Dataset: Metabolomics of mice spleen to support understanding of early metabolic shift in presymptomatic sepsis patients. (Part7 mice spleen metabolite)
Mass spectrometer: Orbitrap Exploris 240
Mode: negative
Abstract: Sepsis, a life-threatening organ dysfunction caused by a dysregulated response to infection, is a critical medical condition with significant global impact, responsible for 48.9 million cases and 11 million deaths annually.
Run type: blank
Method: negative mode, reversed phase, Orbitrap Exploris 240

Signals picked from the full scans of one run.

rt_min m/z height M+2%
7.98 529.076 9.1e4 -
7.98 376.098 8.5e4 -
7.98 597.065 8.4e4 -
7.98 223.134 6.8e4 -
7.98 675.006 6.3e4 -
7.98 309.172 4.5e4 -
7.98 402.851 2.8e4 -
7.98 136.906 2.4e4 -
7.98 187.873 2.4e4 -
7.99 260.917 4.7e4 -
8.00 435.206 7.4e4 -
8.00 102.934 6.9e4 -
8.00 175.961 4.0e4 -
8.00 348.839 3.2e4 -
8.00 488.808 2.9e4 -
8.00 256.867 2.6e4 -
8.01 624.707 4.7e4 -
8.01 104.929 4.3e4 -
8.01 290.890 4.1e4 -
8.01 414.851 3.6e4 -
8.01 790.695 3.4e4 -
8.02 676.797 7.6e4 -
8.02 265.148 3.4e4 -
8.02 130.984 3.2e4 -
8.02 532.789 3.1e4 -
8.02 214.926 3.0e4 -
8.02 403.849 2.9e4 -
8.02 333.864 2.4e4 -
8.03 411.881 6.1e4 -
8.03 754.740 5.7e4 -
8.03 437.221 3.1e4 -
8.03 357.922 2.8e4 -
8.03 344.863 2.5e4 -
8.04 690.750 5.6e4 -
8.04 314.848 3.3e4 -
8.04 582.881 3.1e4 -
8.04 248.922 3.0e4 -
8.04 180.919 3.0e4 -
8.04 451.808 2.9e4 -
8.05 194.082 8.9e4 -
